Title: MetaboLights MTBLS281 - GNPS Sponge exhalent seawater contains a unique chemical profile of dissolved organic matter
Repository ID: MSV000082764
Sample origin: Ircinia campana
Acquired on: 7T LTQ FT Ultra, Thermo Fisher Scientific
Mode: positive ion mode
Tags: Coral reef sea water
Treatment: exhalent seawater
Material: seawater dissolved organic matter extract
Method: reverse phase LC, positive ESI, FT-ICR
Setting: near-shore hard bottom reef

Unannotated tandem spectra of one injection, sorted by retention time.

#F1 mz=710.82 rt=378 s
649.1126 9
657.2637 11
666.2446 23
667.2022 17
674.1470 16
675.0876 20
679.1595 10
692.1053 86
693.0992 100
693.8990 25

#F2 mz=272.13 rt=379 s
169.9766 18
182.1149 30
196.0437 87
226.0735 42
227.0809 8
228.1302 13
241.0665 19
244.2418 14
254.0475 100
255.1261 19

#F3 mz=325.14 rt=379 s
263.2826 5
265.1060 7
268.1523 42
269.1359 58
279.0749 8
280.1742 6
281.1311 10
289.0257 14
307.1035 100
308.1025 20

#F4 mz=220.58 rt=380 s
138.9345 24
174.9789 23
176.0692 17
178.1118 44
179.0188 19
192.0520 36
193.0420 23
202.0799 90
203.0165 100
204.1466 16

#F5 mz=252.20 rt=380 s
178.1002 69
192.1474 6
192.9574 7
206.0901 21
208.1982 8
216.2600 11
224.1698 8
234.0298 100
235.1078 25
242.8855 6

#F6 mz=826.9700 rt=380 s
419.3430 24
705.0652 24
735.9789 28
782.2027 30
790.2997 25
791.1687 26
807.5113 42
808.4022 73
809.1403 100
809.9771 41

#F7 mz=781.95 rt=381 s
719.3936 18
737.6041 17
738.4045 16
745.1737 15
746.1125 25
760.3231 11
762.9648 49
764.0793 100
765.1620 13
772.4863 33

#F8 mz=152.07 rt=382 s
82.9213 82
108.9841 7
109.8953 100
110.9235 20
123.9485 24
133.9520 39
135.0719 9

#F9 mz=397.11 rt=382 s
335.2152 6
337.1624 9
351.2675 11
353.0760 12
361.1622 13
369.1798 5
378.2131 10
379.0945 100
380.1246 16
388.2223 6

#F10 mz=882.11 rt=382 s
436.2410 31
788.5352 27
837.9912 30
844.8185 34
863.1974 100
863.8859 26
864.4308 27
865.2325 40
865.9047 29
871.2089 44

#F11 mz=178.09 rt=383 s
84.0667 21
87.8760 42
121.8898 42
131.9385 18
135.0850 31
135.8987 100
148.9873 80
150.0475 62
160.0793 85
160.9249 26

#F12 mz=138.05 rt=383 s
82.0044 10
96.0167 100
109.0830 5
109.9502 51
119.9922 22
120.9322 16
123.0216 4

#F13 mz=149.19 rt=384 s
81.0409 9
92.9330 21
107.0715 36
107.8824 27
115.1468 12
119.0451 8
121.0086 100
131.0181 98
132.0379 25
137.0905 12

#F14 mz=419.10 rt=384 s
355.2883 8
357.0609 12
373.0567 14
374.1843 11
375.2339 23
383.0665 23
400.2097 47
401.1387 100
402.1411 29
409.7043 8

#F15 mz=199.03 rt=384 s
80.9026 18
82.9362 35
96.9421 34
100.0368 17
107.0404 20
110.9051 23
120.9839 19
157.9985 18
180.1001 16
180.9852 100

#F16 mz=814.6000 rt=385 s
752.0735 25
770.0194 29
777.8710 35
778.4822 23
779.0974 32
783.3505 34
792.4370 42
796.0292 100
796.6452 27
797.2079 63

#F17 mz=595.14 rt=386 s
533.2402 18
534.3212 8
550.0168 10
551.2696 28
558.2173 12
559.4001 13
576.1697 60
577.0664 100
578.0830 29
585.8889 11

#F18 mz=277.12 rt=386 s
215.1832 21
217.1351 6
231.0924 16
232.1115 9
233.1651 13
235.1735 9
249.0729 9
258.1153 10
259.1428 100
260.0727 9

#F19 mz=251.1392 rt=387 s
191.0703 7
192.2358 7
205.0063 12
207.0273 5
209.1230 5
219.1073 7
223.1072 8
232.0922 7
233.0650 100
234.0371 13

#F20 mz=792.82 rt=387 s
408.4039 9
409.2048 18
643.2810 10
712.1589 11
730.1812 19
748.2293 42
756.0517 18
757.0498 17
774.0946 100
775.1882 52

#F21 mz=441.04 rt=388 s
394.0936 5
394.8983 9
396.1861 15
397.1747 9
398.2949 7
404.1705 11
405.1117 20
422.2343 78
423.1038 100
424.0477 19

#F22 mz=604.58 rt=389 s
536.2625 9
542.2730 10
543.1402 11
560.2653 22
568.0593 19
569.0927 37
586.0585 100
587.0870 76
594.8290 8
595.7488 8

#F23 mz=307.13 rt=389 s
246.1200 5
260.1330 7
261.0546 10
262.1376 6
263.1382 13
271.0096 5
279.0991 4
288.1081 26
289.1134 100
290.1589 16

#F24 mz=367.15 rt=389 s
305.1089 9
306.0153 7
306.9539 7
321.0819 14
322.1974 9
323.1684 13
331.0737 12
348.1612 23
349.1136 100
350.1247 22

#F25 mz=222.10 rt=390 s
87.9263 26
115.9646 6
129.9662 15
147.9318 100
161.9950 6
179.9427 8
203.0943 5
204.0718 42

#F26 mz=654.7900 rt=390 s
508.3692 7
574.3177 12
608.1639 9
610.3500 20
618.2117 32
618.9869 34
623.2392 7
636.1257 100
637.1458 98
645.7464 13

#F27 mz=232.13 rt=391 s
172.0200 4
174.2229 5
176.0359 6
188.1099 9
190.1069 15
196.1539 5
201.0126 100
204.2096 9
214.0864 47
215.0304 8

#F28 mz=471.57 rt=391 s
410.1968 6
424.9561 7
426.2130 9
427.2539 9
428.1707 12
435.0586 22
436.0862 14
453.0924 100
454.1233 58
455.1777 6

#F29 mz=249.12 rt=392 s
231.1066 100
232.0504 5

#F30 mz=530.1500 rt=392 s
466.0434 8
468.1399 13
485.2307 11
486.1331 20
494.1586 16
494.9627 12
511.2136 34
512.1138 100
513.2012 25
521.5665 8

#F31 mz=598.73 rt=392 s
536.1103 6
537.1890 7
545.1537 5
552.2789 12
554.1978 22
562.0676 13
562.9346 17
580.1485 100
581.1547 83
582.1047 9

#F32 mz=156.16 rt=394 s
72.9130 34
73.8985 21
96.0681 4
109.9080 6
113.9456 100
127.9599 27
137.9485 39

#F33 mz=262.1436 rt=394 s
201.1738 6
202.9785 6
217.0616 15
219.1000 11
221.1104 8
233.1357 7
235.0121 7
244.0588 48
245.0876 100
245.9867 12

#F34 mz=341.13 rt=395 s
279.1254 6
281.1541 5
295.0725 10
296.0654 8
297.0462 6
305.0646 12
309.0811 6
322.1685 22
323.0405 100
324.0865 23

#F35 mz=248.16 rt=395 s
188.0709 5
202.1304 10
203.9875 10
205.0643 4
206.0193 15
220.0608 10
230.0371 50
231.1042 11
232.9804 5
248.1574 100

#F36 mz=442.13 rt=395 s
396.0588 9
397.2851 9
398.0943 14
405.1354 6
406.1072 16
407.0441 8
423.1855 35
424.1862 100
425.1011 30
432.9358 6

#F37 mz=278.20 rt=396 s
156.0405 11
174.1369 100
218.1410 6
232.0961 7
234.2016 8
236.1025 31
260.1387 35
261.0876 7

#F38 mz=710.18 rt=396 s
396.0601 8
611.0156 10
638.8464 9
648.2442 10
666.3963 24
674.2098 30
674.9813 9
691.2665 42
692.2004 100
693.0823 15

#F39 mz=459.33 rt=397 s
397.1618 10
400.2627 6
413.1322 9
414.2366 7
415.1368 18
416.2855 11
423.0582 17
441.0746 100
442.1826 53
450.6704 6

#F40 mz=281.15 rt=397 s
163.0849 49
181.0076 42
235.0536 11
237.1407 7
245.0943 7
249.1259 10
253.0229 5
262.0966 19
263.0514 100
264.1346 21

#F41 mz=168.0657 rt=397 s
94.9530 4
125.9593 100
140.1046 7
149.9944 46

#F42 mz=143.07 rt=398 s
70.9238 14
82.8852 9
86.9876 7
97.0510 28
99.8599 9
101.0291 17
101.9740 35
110.9165 72
114.8708 25
125.0286 100

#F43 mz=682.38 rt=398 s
584.1234 8
602.3224 12
620.1370 13
636.2173 11
637.2596 11
638.1807 28
646.8511 16
664.0862 100
665.1549 37
669.3522 10

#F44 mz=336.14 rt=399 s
120.9376 9
204.0531 11
290.1916 18
292.0755 18
300.2449 13
304.0538 8
308.0886 8
317.1765 7
318.1044 100
319.0800 21

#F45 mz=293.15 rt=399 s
231.1637 11
233.1204 5
247.1385 9
248.1784 6
249.1201 31
264.9822 4
274.1421 22
275.0771 100
276.0756 15

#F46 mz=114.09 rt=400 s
67.8984 10
78.8936 64
83.9880 6
95.9331 100
96.9066 38

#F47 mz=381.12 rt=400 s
319.1055 6
321.1347 5
335.1065 11
336.0765 4
337.1028 15
345.1438 13
349.1584 7
353.1661 5
363.1138 100
364.0588 13

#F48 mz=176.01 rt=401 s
107.9854 14
130.0299 24
133.1776 15
133.9191 52
146.9534 14
147.9926 100
157.1443 46
158.0159 54
160.8801 19
167.1323 14

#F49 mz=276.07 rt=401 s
215.1401 5
216.0727 12
230.1449 16
231.1126 7
232.0949 19
248.0733 15
257.0966 32
258.1393 100
259.0393 11
261.0591 7

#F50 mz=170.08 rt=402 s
81.9143 9
109.9066 28
111.0105 14
123.9945 16
127.9612 100
128.9067 7
138.0495 11
142.1076 16
151.9890 93
153.0629 10

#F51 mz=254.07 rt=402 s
87.9217 32
101.9101 26
129.9357 11
147.9930 18
161.8639 10
179.9959 25
208.0645 14
235.1086 56
236.1100 100
237.0323 11

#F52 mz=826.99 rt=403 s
318.1298 14
527.4202 15
671.1990 12
739.1788 18
764.2696 17
780.1215 10
783.1506 14
786.5470 15
808.1127 93
809.2108 100

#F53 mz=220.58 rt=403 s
162.0844 16
174.1011 14
175.1043 19
177.0762 16
178.0006 23
179.0841 16
192.0674 23
202.0383 100
203.0621 83
204.1866 16

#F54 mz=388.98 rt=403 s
326.2264 10
328.0624 10
342.0865 10
343.0955 18
344.1653 18
345.1375 26
352.9872 18
370.2895 62
371.1300 100
372.0859 10

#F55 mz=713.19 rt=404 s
650.6285 8
659.3795 8
666.7011 8
669.1725 13
676.8767 19
681.7582 9
694.3823 18
695.0469 100
695.9971 17
704.3503 14

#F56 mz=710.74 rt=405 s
524.1321 14
621.0675 16
648.2531 14
648.8944 21
666.0997 15
667.1843 23
674.2281 43
675.1261 17
692.0286 100
693.1320 95

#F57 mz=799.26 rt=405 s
364.3426 26
719.2048 21
734.6606 21
755.1298 22
764.1612 21
777.9810 23
780.9308 100
781.4560 39
782.3074 33
790.5380 36

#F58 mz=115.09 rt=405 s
68.9183 6
69.9382 19
70.9154 4
72.9132 7
79.8731 70
86.9855 6
96.9541 100
97.9761 31

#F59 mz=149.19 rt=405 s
76.0055 13
86.9872 14
103.0936 17
103.9292 12
104.9280 14
107.0959 19
108.0425 56
120.9289 100
131.0777 74
132.0609 23

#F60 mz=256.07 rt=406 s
87.9433 69
130.0448 14
147.9665 17
149.9249 98
179.9922 15
181.9924 100
196.0412 21
237.1260 51
238.1032 82
239.0674 15
